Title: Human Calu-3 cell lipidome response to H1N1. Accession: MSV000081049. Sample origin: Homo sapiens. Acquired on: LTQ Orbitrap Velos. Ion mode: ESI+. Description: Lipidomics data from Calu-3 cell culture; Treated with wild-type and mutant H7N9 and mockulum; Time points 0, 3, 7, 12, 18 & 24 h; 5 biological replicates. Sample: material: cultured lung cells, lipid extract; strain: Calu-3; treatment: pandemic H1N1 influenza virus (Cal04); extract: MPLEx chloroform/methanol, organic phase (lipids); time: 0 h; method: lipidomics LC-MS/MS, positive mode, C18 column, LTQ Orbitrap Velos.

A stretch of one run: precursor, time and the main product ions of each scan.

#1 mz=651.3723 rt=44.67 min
         m/e    Rel. Int.
     283.234            6
     323.211            6
     528.113            5
     591.544            5
     593.402            7
     595.377          100
     615.634            7
     633.390           19
     634.674            5
     643.092            9

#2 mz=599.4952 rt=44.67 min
         m/e    Rel. Int.
      91.053           59
      93.069           38
      95.084           95
     105.069           50
     109.100           44
     119.084           56
     121.099           25
     131.084           26
     133.099           48
     313.269          100

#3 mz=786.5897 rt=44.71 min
         m/e    Rel. Int.
     184.042          100
     350.220            9
     522.403            9
     554.599            6
     568.460           76
     701.635            6
     727.721            9
     764.351            5
     768.560           26
     769.522            9

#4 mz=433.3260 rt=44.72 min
         m/e    Rel. Int.
      98.983          100
     149.021           23
     208.950           13
     210.947           15

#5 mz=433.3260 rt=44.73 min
         m/e    Rel. Int.
      99.123            5
     141.187           17
     149.068            7
     209.006            7
     210.938           11
     275.172           33
     289.224           31
     318.941           15
     320.931          100
     322.887           80

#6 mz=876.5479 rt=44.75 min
         m/e    Rel. Int.
     611.626           26
     658.566           30
     691.759           56
     789.427          100
     816.772           33
     817.525           49
     832.823           27
     840.175           37
     858.543           49
     859.903           31

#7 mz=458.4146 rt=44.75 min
         m/e    Rel. Int.
      98.095            4
     116.105            3
     156.136           17
     174.146          100
     325.306           52
     440.404            4
     458.414           55

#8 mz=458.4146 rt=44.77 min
         m/e    Rel. Int.
     156.004            6
     174.070           60
     325.273          100
     440.362           11
     441.342            6

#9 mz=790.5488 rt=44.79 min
         m/e    Rel. Int.
     591.222           14
     605.565           65
     649.577           16
     716.406           12
     730.401           20
     731.540           57
     732.603           12
     747.744           12
     773.761           12
     790.552          100

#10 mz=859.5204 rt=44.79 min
         m/e    Rel. Int.
      95.084            3
     124.998            4
     184.071          100
     185.074           11
     283.015           59
     284.019           16
     285.019           13
     577.505            7

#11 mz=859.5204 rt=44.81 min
         m/e    Rel. Int.
     183.998           21
     282.952           63
     284.003           22
     284.987           23
     577.491           43
     598.456           16
     599.486          100
     674.484           12
     772.720           11
     842.621           13

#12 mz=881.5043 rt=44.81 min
         m/e    Rel. Int.
     265.005            4
     283.015          100
     313.269           10
     599.494           12
     621.477           16

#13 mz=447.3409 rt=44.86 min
         m/e    Rel. Int.
      85.076            8
     141.028           40
     148.986            4
     166.991            6
     289.083           36
     307.127          100
     429.403            6

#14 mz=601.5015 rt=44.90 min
         m/e    Rel. Int.
      91.053           27
      95.084           65
     105.068           25
     109.100           36
     119.084           35
     133.099           22
     313.268           52
     314.273          100
     315.275           49
     601.505           64

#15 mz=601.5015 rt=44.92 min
         m/e    Rel. Int.
     203.084            5
     270.287            9
     313.310           59
     314.256          100
     315.201           55
     369.232            5
     541.260            4
     557.990            7
     583.460           13
     584.523            7

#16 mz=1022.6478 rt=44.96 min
         m/e    Rel. Int.
     518.549           19
     903.639          100
     904.687           14
     937.555           16
     949.321           16
     949.949            9
     963.216           12
    1004.178           23
    1004.894           49
    1005.706           43

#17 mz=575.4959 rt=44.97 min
         m/e    Rel. Int.
      95.084           51
      97.100           21
     109.100           32
     121.100           35
     123.115           22
     135.115           29
     137.131           13
     149.130           16
     237.218           13
     575.495          100

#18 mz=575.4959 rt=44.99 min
         m/e    Rel. Int.
     135.119           29
     237.163           66
     239.224           38
     247.190           19
     263.186           35
     265.219          100
     319.281           36
     321.321           29
     501.466           33
     557.560           25

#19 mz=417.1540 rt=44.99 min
         m/e    Rel. Int.
     147.115           11
     165.029            2
     189.161            2
     215.140            4
     223.049            4
     228.999           17
     279.111            5
     305.030            4
     361.092            9
     417.153          100

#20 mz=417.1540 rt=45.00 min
         m/e    Rel. Int.
     215.107           25
     223.061           15
     228.986           11
     271.239            6
     279.069           63
     305.001           28
     335.163           88
     361.071          100
     399.381            5

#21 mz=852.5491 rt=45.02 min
         m/e    Rel. Int.
     184.192           15
     634.414           38
     667.597           23
     765.643           26
     767.395           35
     792.572           12
     793.735          100
     796.548           28
     834.498           22
     842.478           15

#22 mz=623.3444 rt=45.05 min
         m/e    Rel. Int.
     225.064           28
     226.068           22
     229.096           23
     230.099           19
     239.080           27
     240.083           25
     415.174           14
     416.177           37
     417.180           36
     623.345          100

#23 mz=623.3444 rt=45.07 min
         m/e    Rel. Int.
     225.022           19
     226.070           15
     239.048           20
     338.252           16
     339.248           22
     415.226           35
     416.196          100
     417.238           80
     566.365           15
     567.318           59

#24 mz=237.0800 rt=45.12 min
         m/e    Rel. Int.
     116.966           81
     134.977           10
     195.033          100
     237.080            7

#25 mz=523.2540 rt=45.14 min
         m/e    Rel. Int.
     107.048           42
     117.068            4
     131.047            4
     131.084           13
     133.063            5
     145.063            4
     159.019           20
     159.078          100
     215.080           13

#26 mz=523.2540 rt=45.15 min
         m/e    Rel. Int.
     131.088            5
     141.062            4
     158.989          100
     214.978           40
     253.106           33
     271.069            4
     467.165            4
     505.324           12

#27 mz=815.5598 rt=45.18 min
         m/e    Rel. Int.
     184.015           54
     597.442           51
     659.666           40
     674.647           44
     741.981           46
     756.618           75
     769.617           84
     772.701           53
     797.324           56
     798.135          100

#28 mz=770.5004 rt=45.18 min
         m/e    Rel. Int.
     184.071           26
     219.171            8
     334.172          100
     552.335           70
     770.499           65

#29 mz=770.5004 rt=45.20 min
         m/e    Rel. Int.
     334.215           15
     552.374          100
     711.661            8

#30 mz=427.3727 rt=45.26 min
         m/e    Rel. Int.
     101.058           47
     111.043          100
     129.053           66
     147.063            9
     269.207            6
     315.191            6
     324.322            4
     371.253           40

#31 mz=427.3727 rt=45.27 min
         m/e    Rel. Int.
     111.069            4
     128.983           15
     269.168           92
     287.199           26
     371.356           11
     409.347          100
     410.472            5

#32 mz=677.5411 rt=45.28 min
         m/e    Rel. Int.
     184.071          100
     185.074           28
     186.075           13

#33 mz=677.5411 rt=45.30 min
         m/e    Rel. Int.
     184.030          100
     185.040           38
     186.022           18
     427.055            3
     619.565            3
     659.529           24
     660.470            4

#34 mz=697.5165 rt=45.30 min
         m/e    Rel. Int.
     146.980           17
     492.470            3
     514.452          100
     638.443           35

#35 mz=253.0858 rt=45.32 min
         m/e    Rel. Int.
      95.085           13
     108.925          100
     116.966           64
     126.935           13
     132.961           33
     150.954           22
     168.982          100
     193.000           13
     195.033           41
     229.920           33

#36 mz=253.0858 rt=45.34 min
         m/e    Rel. Int.
      59.064           20
     168.992            6
     175.079            7
     177.063            9
     192.985           36
     195.013          100
     207.171           12
     211.021           75
     217.188           12
     235.150           69

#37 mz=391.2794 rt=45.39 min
         m/e    Rel. Int.
     113.083           23
     148.993           53
     167.114           14
     195.040            4
     261.230           29
     279.143          100
     331.279            4
     347.335            4
     355.324            3
     373.376           27

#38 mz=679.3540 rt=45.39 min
         m/e    Rel. Int.
     133.084            4
     184.071          100
     185.074           29
     186.075           23
     187.078            6
     309.274            4
     537.129            5
     621.343            5

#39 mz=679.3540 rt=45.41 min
         m/e    Rel. Int.
     184.086           54
     185.038           26
     185.949           29
     309.235           14
     507.348           13
     537.240           15
     615.604           16
     619.409           21
     661.108          100
     662.153           85

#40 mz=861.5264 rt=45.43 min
         m/e    Rel. Int.
     601.635          100
     643.473           30
     676.789           35
     699.538           31
     754.155           25
     774.500           44
     776.502           34
     798.720           46
     843.539           54
     852.245           28

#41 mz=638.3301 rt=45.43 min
         m/e    Rel. Int.
     146.980           25
     184.070           20
     185.074            5
     394.084            3
     474.461            5
     514.452          100
     525.172            4
     526.175           12
     581.236            3
     582.236           30

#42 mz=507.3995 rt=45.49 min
         m/e    Rel. Int.
     447.301           34
     449.360           49
     450.387           26
     451.213           35
     461.339           12
     471.538           20
     477.717           10
     489.437          100
     490.361           35
     507.406           87

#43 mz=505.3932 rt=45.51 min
         m/e    Rel. Int.
     193.078           14
     291.146            9
     373.277           13
     411.342           19
     429.318           18
     445.187           57
     447.340           18
     487.543          100
     488.314           34
     497.020           39

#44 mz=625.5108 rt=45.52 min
         m/e    Rel. Int.
      91.053           39
      93.069           31
      95.084           71
     105.069           33
     109.100           42
     119.084           44
     121.100           28
     133.099           32
     339.285          100
     625.510           91

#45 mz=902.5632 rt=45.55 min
         m/e    Rel. Int.
     134.918            4
     158.120            4
     184.071           58
     286.987          100
     304.830            5
     304.996           10
     654.265            5
     691.031            4
     817.484           19
     824.330            5

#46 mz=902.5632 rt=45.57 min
         m/e    Rel. Int.
     286.951          100
     469.405            8
     639.560           12
     647.428           15
     815.140           12
     817.514           16
     843.587           17
     844.503           14
     884.690           22
     885.740           18

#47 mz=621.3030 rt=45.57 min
         m/e    Rel. Int.
     147.115           39
     215.140           29
     223.049           52
     225.064           44
     229.096           35
     271.202           47
     279.111           39
     377.086           27
     415.174           54
     433.148          100

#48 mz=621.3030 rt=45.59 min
         m/e    Rel. Int.
     241.146            8
     271.240           14
     279.031            7
     335.195           18
     337.259            5
     415.191           35
     433.162           25
     453.222            6
     509.239           36
     565.279          100

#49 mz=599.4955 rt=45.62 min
         m/e    Rel. Int.
      91.053           20
      93.069           13
      95.084           33
     105.069           18
     109.100           18
     119.084           24
     133.099           17
     203.176           17
     313.270          100
     599.494           33

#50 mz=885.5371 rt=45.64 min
         m/e    Rel. Int.
     184.071          100
     185.074           10
     269.223            5
     283.015           12
     287.234            4
     339.288            8
     343.255            4
     369.275            7
     625.510           27
     798.504            6

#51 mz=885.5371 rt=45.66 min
         m/e    Rel. Int.
     343.314           11
     529.277            9
     621.380            9
     625.622          100
     697.577           20
     731.851           10
     766.831           12
     826.627           10
     867.600            9
     868.556           11

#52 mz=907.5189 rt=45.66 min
         m/e    Rel. Int.
     265.005            4
     283.015          100
     339.285            8
     625.510           11
     647.492           15

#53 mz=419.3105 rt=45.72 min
         m/e    Rel. Int.
      95.084            4
     109.100            6
     117.068            7
     149.021          100
     182.964            4
     196.997            3
     200.893            4
     260.824            3
     264.971            3
     310.715            4

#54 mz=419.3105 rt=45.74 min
         m/e    Rel. Int.
     127.080           47
     148.969           12
     166.981            4
     274.180            9
     275.114          100
     293.157           30
     307.198            4
     383.333            5
     401.281           26
     402.358           12

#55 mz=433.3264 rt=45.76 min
         m/e    Rel. Int.
      98.983          100
     149.021            9
     208.950           25
     210.947           30
     212.944            5
     320.915            5
     322.910            5

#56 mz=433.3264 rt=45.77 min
         m/e    Rel. Int.
     141.133            8
     149.032            7
     210.967            5
     275.162           28
     289.226           19
     318.940           14
     320.919          100
     321.915            6
     322.920           76
     323.961            6

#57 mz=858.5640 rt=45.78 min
         m/e    Rel. Int.
     184.071          100
     185.075            3
     283.015           43
     284.019            9
     576.498           10

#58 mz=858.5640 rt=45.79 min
         m/e    Rel. Int.
     184.118           30
     283.047          100
     283.954           25
     576.564           41
     597.490           22
     598.565           67
     616.861           27
     771.429           18
     799.623           36
     841.573           15

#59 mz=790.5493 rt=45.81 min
         m/e    Rel. Int.
     184.039           36
     353.339            7
     506.325            7
     591.404            8
     605.705          100
     649.701           32
     731.653           67
     747.665           21
     772.684           64
     773.644           20

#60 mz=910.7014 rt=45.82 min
         m/e    Rel. Int.
     184.071           60
     283.015          100
     284.018           41
     285.020           48
     286.021            5
     340.292            5
     628.522            8
     648.488            5
     650.511           14
     668.511            5

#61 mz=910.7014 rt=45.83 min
         m/e    Rel. Int.
     283.022           18
     284.093           15
     285.101           14
     628.589           15
     648.622           50
     649.578           58
     650.508          100
     651.276           22
     825.748           12
     851.141           20

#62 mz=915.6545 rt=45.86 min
         m/e    Rel. Int.
     469.454          100
     647.433            7
     655.690            7
     687.531            5
     829.662           15
     855.259            7
     856.812           10
     879.674           15
     888.504           10
     897.986           29

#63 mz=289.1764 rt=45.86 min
         m/e    Rel. Int.
      97.064           45
     106.085          100
     107.088           31
     109.063           24
     177.065           27
     179.070           27
     228.201           44
     265.936           32
     271.199           20
     271.236           17

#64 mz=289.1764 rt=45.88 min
         m/e    Rel. Int.
     175.223           18
     198.123           23
     205.098           21
     219.219           17
     225.034           22
     228.194           19
     231.091           15
     247.235           23
     253.200           49
     271.231          100

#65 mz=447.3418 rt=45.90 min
         m/e    Rel. Int.
      85.097           18
     141.045           90
     148.923            7
     166.995            4
     289.031          100
     307.142           88

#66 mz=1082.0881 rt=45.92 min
         m/e    Rel. Int.
     439.111           43
     874.524           45
     904.774           46
    1007.959           77
    1022.226           75
    1025.690           57
    1036.049           46
    1044.654           52
    1050.328           40
    1073.285          100

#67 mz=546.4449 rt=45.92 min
         m/e    Rel. Int.
     100.111          100
     121.063            7
     133.084           21
     147.078            3
     165.089            7
     177.109            5
     209.111            5
     247.202            9
     291.228           14

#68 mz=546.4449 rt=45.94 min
         m/e    Rel. Int.
     403.262            3
     447.350           37
     488.764            4
     528.374           12
     529.356          100
     530.203            3
     538.449            6

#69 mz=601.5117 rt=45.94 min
         m/e    Rel. Int.
      93.069           29
      95.084          100
      97.100           28
     107.084           27
     109.100           63
     121.100           41
     123.115           28
     133.099           13
     135.115           31
     149.130           18

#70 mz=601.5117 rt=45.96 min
         m/e    Rel. Int.
     245.127           27
     247.168           21
     263.200           50
     265.156          100
     319.236           48
     321.206           26
     527.521           41
     541.425           22
     583.511           38
     584.422           30

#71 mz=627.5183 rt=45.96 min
         m/e    Rel. Int.
      91.053           30
      95.084           56
     109.100           33
     119.084           41
     121.100           29
     339.285           43
     340.288           78
     341.291           55
     450.971           54
     627.518          100

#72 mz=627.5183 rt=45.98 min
         m/e    Rel. Int.
     270.287            4
     339.295           45
     340.234          100
     341.300           53
     344.246            3
     345.288            3
     569.185            3
     609.333            8

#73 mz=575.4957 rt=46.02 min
         m/e    Rel. Int.
      95.084           91
      97.100           39
     109.100           57
     121.100           60
     123.115           39
     135.115           52
     149.131           27
     237.218           23
     265.249           20
     575.496          100

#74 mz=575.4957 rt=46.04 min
         m/e    Rel. Int.
     135.151           23
     219.205           20
     237.218           82
     265.243          100
     313.334           87
     319.215           21
     321.300           26
     339.360           73
     501.514           37
     557.619           31

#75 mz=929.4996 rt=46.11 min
         m/e    Rel. Int.
     286.938          100
     625.332            5
     647.235            7
     665.591           10
     929.511           37

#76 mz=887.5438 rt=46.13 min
         m/e    Rel. Int.
     451.310           16
     625.745           20
     626.939           54
     627.651          100
     628.509           16
     724.646           17
     828.907           20
     829.587           17
     869.506           25
     878.993           19

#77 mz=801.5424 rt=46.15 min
         m/e    Rel. Int.
     184.146           51
     445.405           27
     617.700           35
     658.701           38
     742.486          100
     757.286           31
     765.384           29
     774.638           39
     783.490           80
     784.455           50

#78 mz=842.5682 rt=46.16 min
         m/e    Rel. Int.
     184.097           19
     262.261           35
     500.561           64
     502.514           19
     518.629          100
     680.569           75
     782.589           30
     783.548           23
     824.727           41
     825.527           14

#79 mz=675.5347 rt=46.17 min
         m/e    Rel. Int.
     184.016          100
     377.421            5
     524.868            3
     594.808            3
     615.424            5
     617.274            5
     645.344            6
     657.575           29
     658.583            4
     666.068            4

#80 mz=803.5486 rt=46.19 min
         m/e    Rel. Int.
     184.076           23
     219.162          100
     220.084           93
     221.148           16
     618.381           11
     730.887           11
     743.755           14
     784.784            9
     785.956           74
     786.624           70

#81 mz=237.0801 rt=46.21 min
         m/e    Rel. Int.
     116.967          100
     134.977           10
     195.033           65

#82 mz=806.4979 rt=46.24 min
         m/e    Rel. Int.
     152.005            6
     219.171            5
     241.153            5
     370.169           24
     588.333           16
     806.496          100

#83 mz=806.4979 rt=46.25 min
         m/e    Rel. Int.
     241.122            7
     370.125           53
     588.369          100

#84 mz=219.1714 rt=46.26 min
         m/e    Rel. Int.
     121.059           12
     159.097           11
     163.127           19
     201.114           19
     203.191          100

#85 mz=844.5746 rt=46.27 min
         m/e    Rel. Int.
     659.707          100
     672.613           15
     732.312           16
     785.630           11
     787.797            9
     788.573           29
     800.808            7
     808.770           10
     826.639           12
     827.556            9

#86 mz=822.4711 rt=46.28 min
         m/e    Rel. Int.
     300.182           63
     467.129           42
     484.295           25
     486.477           29
     518.475           76
     524.856           14
     604.432          100
     639.701           24
     710.925           17
     764.307           18

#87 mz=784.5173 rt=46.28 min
         m/e    Rel. Int.
     124.998            5
     184.071          100
     203.140            5
     219.171           24
     220.174           11
     260.161            4

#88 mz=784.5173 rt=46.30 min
         m/e    Rel. Int.
     203.233           87
     309.334           58
     437.336           80
     470.456           55
     510.302           85
     661.803           65
     668.468           85
     766.636           97
     769.532          100
     775.782           81

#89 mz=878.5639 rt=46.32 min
         m/e    Rel. Int.
     353.392            9
     616.251           20
     661.409            9
     679.564           18
     693.511            9
     793.695           20
     805.799           10
     819.819          100
     860.873           18
     861.718           11

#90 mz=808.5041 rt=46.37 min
         m/e    Rel. Int.
     241.124            8
     242.159            5
     370.205           43
     371.204           50
     372.196           21
     588.458           24
     589.417          100
     590.406           98
     749.629            4

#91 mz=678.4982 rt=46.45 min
         m/e    Rel. Int.
     184.076          100
     240.054            4
     329.250            4
     367.418            4
     477.381            4
     505.385            8
     616.458            3
     618.022            5
     662.632            4
     664.296            4

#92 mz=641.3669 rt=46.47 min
         m/e    Rel. Int.
     194.985           97
     311.295           57
     312.347           35
     366.257           37
     469.149           37
     517.506          100
     584.488           59
     606.465           47
     623.254           36
     624.624           53

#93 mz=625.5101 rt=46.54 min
         m/e    Rel. Int.
      91.053           32
      95.084           42
     105.068           23
     109.100           26
     119.084           33
     121.100           33
     133.099           25
     135.115           26
     339.285          100
     625.509           33

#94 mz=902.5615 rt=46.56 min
         m/e    Rel. Int.
     684.351           23
     841.663           20
     842.515          100
     844.487           34
     847.552           21
     848.335           10
     849.385           18
     853.322           19
     860.260           11
     884.768           56

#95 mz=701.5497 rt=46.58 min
         m/e    Rel. Int.
     183.960          100
     524.465            3
     642.388           22
     643.477            3
     683.717           13

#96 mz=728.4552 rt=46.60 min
         m/e    Rel. Int.
     287.009           13
     333.252           19
     438.402           17
     456.329           35
     541.417           21
     668.820           21
     669.582          100
     687.655           17
     705.814           45
     710.648           62

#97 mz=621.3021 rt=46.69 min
         m/e    Rel. Int.
     147.115           41
     215.140           31
     223.048           61
     244.994           29
     271.202           49
     279.110           44
     377.086           25
     433.148          100
     453.116           27
     621.299           84

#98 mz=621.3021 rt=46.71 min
         m/e    Rel. Int.
     241.303            6
     271.194            5
     335.235           21
     433.173           39
     453.190            6
     509.189           26
     536.607            4
     565.300          100
     566.282            6
     603.677            7

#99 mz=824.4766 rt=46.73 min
         m/e    Rel. Int.
     184.126           98
     428.272           39
     521.461           64
     606.429           89
     635.485           59
     662.562           63
     700.722           54
     781.291          100
     793.440           39
     818.596           34

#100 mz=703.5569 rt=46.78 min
         m/e    Rel. Int.
     183.985          100
     184.973           30
     185.996           12
     485.278            4
     685.645           23
     686.590            4

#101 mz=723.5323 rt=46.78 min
         m/e    Rel. Int.
     146.980           14
     540.467          100
     664.458           38
     723.533            3

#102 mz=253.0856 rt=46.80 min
         m/e    Rel. Int.
     108.925           69
     116.966           52
     126.935           13
     132.961           22
     150.954           13
     168.982          100
     193.000           12
     195.033           49
     196.167            8
     229.920            8

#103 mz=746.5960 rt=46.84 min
         m/e    Rel. Int.
     183.994          100
     184.995            5
     364.305           17
     463.341            6
     509.561            5
     605.680           12
     645.198            7
     687.659            6
     728.617            6
     729.770            8

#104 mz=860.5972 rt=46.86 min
         m/e    Rel. Int.
     184.062           30
     518.845           34
     675.623           32
     772.839           22
     773.708          100
     801.596           40
     802.633           48
     824.637           32
     842.807           39
     843.644           29

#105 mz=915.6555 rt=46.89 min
         m/e    Rel. Int.
     469.349          100
     770.458            7
     829.680            3
     830.625            6
     855.571            5
     857.463            4
     879.611            3

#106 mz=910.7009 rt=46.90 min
         m/e    Rel. Int.
     649.869           19
     650.651          100
     692.500           42
     693.342           26
     700.653           17
     806.697           27
     825.686           33
     851.620           35
     879.612           37
     893.301           21

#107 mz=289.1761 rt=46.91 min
         m/e    Rel. Int.
     177.033           11
     179.084           11
     205.097           23
     213.107            9
     230.158           12
     243.146           19
     246.054            8
     253.241           24
     256.960            9
     271.222          100

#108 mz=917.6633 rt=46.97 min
         m/e    Rel. Int.
     287.024           23
     469.420           54
     470.364          100
     471.469           36
     723.607           13
     830.771           11
     831.631           12
     832.698           13
     899.763           27
     900.703           27

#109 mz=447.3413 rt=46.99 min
         m/e    Rel. Int.
      85.075            8
      99.080            8
     141.067           56
     289.085          100
     307.135           19

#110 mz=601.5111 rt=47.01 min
         m/e    Rel. Int.
      93.069           27
      95.084           59
      97.100           17
     107.084           25
     109.100           38
     121.099           27
     123.115           20
     135.115           18
     163.146           21
     601.510          100

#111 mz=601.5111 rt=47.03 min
         m/e    Rel. Int.
     239.183           19
     265.230            9
     271.292            6
     289.232           10
     319.312            8
     339.301           47
     345.262           49
     527.543            9
     545.579            6
     601.507          100

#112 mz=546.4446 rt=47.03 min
         m/e    Rel. Int.
     100.111          100
     121.063           10
     133.084           11
     165.088            3
     247.202            9
     291.227            7
     469.319            4

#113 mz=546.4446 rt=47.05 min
         m/e    Rel. Int.
     346.175            3
     447.335           28
     487.073            4
     528.424           12
     529.430          100

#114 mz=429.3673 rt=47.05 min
         m/e    Rel. Int.
      98.983           11
     163.110           19
     165.089          100
     177.089            8
     191.104            9
     205.119           13
     219.135           10
     233.150            6
     401.336            6
     429.367           74

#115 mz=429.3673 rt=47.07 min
         m/e    Rel. Int.
     163.039           16
     165.056          100
     191.162            7
     205.080           25
     219.086           11
     318.948           40
     331.342            6
     341.009            8
     401.427           26
     411.504           33

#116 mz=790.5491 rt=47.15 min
         m/e    Rel. Int.
     184.035           24
     605.583           46
     649.675           26
     729.932           13
     730.648           11
     731.591          100
     747.530           33
     771.259           14
     772.670           66
     773.589           23

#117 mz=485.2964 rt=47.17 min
         m/e    Rel. Int.
     285.234           23
     307.121           95
     425.443          100
     429.285           33
     440.768           26
     449.251           52
     451.334           26
     466.550           42
     467.459           58
     468.404           48

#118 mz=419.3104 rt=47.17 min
         m/e    Rel. Int.
      95.084            8
     106.867            4
     109.100            8
     111.116            5
     117.068            4
     123.115           21
     135.114            4
     149.021          100
     153.052           24
     243.799            4
